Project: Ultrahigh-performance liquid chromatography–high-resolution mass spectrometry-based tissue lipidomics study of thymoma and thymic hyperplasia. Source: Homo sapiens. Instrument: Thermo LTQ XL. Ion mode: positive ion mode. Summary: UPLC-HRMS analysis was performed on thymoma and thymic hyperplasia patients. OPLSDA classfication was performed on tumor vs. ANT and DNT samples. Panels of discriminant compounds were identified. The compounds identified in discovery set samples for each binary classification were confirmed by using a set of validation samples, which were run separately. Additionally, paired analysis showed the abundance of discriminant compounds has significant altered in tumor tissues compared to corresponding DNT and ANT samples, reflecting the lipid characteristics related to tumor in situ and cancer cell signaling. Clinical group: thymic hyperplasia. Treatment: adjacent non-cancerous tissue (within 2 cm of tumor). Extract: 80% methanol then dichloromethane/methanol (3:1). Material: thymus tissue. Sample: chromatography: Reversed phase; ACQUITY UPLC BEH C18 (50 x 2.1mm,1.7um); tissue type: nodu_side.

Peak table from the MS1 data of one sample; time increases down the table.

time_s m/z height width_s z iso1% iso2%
43 799.989 1.4e4 4 - - -
43 716.507 1.4e4 5 - - -
43 697.453 1.1e4 9 - - -
44 664.462 1.8e4 5 - - -
44 706.206 1.6e4 10 - - -
44 641.364 1.6e4 5 - - -
44 341.243 1.6e4 5 - - -
44 270.243 1.3e4 8 - - -
45 576.409 8.9e4 4 1 26 -
45 664.160 6.9e4 11 1 41 -
45 619.162 6.3e4 11 1 46 -
45 214.253 4.4e4 6 - - -
45 638.328 3.6e4 6 1 36 -
45 620.434 3.5e4 6 - - -
45 597.338 3.3e4 6 1 25 -
45 646.149 2.3e4 8 - - -
45 372.310 2.2e4 5 - - -
45 236.222 1.9e4 4 - - -
45 748.416 1.5e4 4 - - -
45 301.142 1.2e4 4 - - -
46 134.045 1.0e5 42 - - -
46 258.280 9.4e4 6 1 11 -
46 553.312 5.9e4 5 1 27 -
46 526.290 5.5e4 12 1 30 -
46 317.115 4.8e4 5 - - -
46 318.240 4.8e4 6 - - -
46 449.286 3.4e4 4 - - -
46 314.342 2.8e4 5 - - -
46 493.311 1.6e4 5 - - -
46 654.130 1.5e4 8 - - -
46 328.357 1.4e4 4 - - -
46 286.274 1.4e4 10 - - -
46 398.362 1.3e4 6 - - -
46 699.405 1.1e4 5 - - -
47 341.316 6.6e4 6 1 17 -
47 304.300 5.2e4 13 - - -
47 405.260 4.1e4 6 1 27 -
47 655.379 1.9e4 5 - - -
47 636.166 1.5e4 10 - - -
47 232.206 1.3e4 5 - - -
47 272.296 1.2e4 8 - - -
48 678.212 1.1e5 10 1 36 9
48 156.077 9.7e4 17 - - -
48 354.336 5.8e4 6 - - -
48 320.256 4.7e4 7 - - -
48 428.336 3.8e4 5 1 28 -
48 678.477 3.7e4 6 1 39 -
48 384.311 3.3e4 5 1 25 -
48 722.502 2.7e4 6 1 44 -
48 416.336 2.3e4 6 - - -
48 337.233 1.9e4 8 - - -
48 766.528 1.9e4 6 - - -
48 611.353 1.7e4 5 - - -
48 113.090 1.6e4 13 - - -
48 361.234 1.5e4 6 - - -
48 276.233 1.5e4 8 - - -
49 590.425 9.2e4 5 1 32 -
49 274.269 7.7e4 5 - - -
49 634.451 7.0e4 5 1 32 -
49 284.295 3.3e4 7 - - -
49 198.124 2.3e4 6 - - -
49 494.322 2.3e4 6 - - -
49 264.066 2.2e4 20 - - -
49 448.340 2.0e4 6 - - -
49 472.362 1.9e4 6 - - -
49 308.295 1.6e4 8 - - -
49 288.199 1.5e4 6 - - -
49 567.327 1.4e4 5 - - -
49 370.331 1.4e4 6 - - -
49 568.338 1.2e4 9 - - -
49 523.301 1.1e4 5 - - -
49 343.332 1.0e5 6 1 14 -
49 546.399 9.8e4 5 1 31 -
49 418.389 9.0e4 5 - - -
49 281.295 5.3e4 5 - - -
49 284.331 5.2e4 5 - - -
49 308.280 3.8e4 6 - - -
49 424.341 3.8e4 6 1 21 -
49 570.353 2.0e4 6 1 27 -
49 247.227 1.7e4 5 - - -
49 714.491 1.7e4 4 1 55 -
49 562.318 1.2e4 7 - - -
49 530.286 1.1e4 5 - - -
50 502.373 1.1e5 5 1 23 -
50 342.373 1.0e5 5 1 16 -
50 478.292 8.6e4 7 1 21 -
50 316.310 7.7e4 5 2 29 -
50 458.347 6.3e4 5 1 16 -
50 264.254 5.3e4 5 - - -
50 444.403 3.4e4 5 1 32 -
50 324.290 2.6e4 5 - - -
50 683.628 2.5e4 6 1 40 -
50 442.352 2.4e4 7 - - -
50 398.326 1.8e4 7 - - -
50 732.544 1.8e4 5 - - -
50 528.306 1.7e4 6 1 39 -
50 228.269 1.6e4 9 - - -
51 546.354 6.6e4 6 1 30 -
51 523.244 6.0e4 5 1 23 -
51 550.445 5.5e4 6 1 25 -
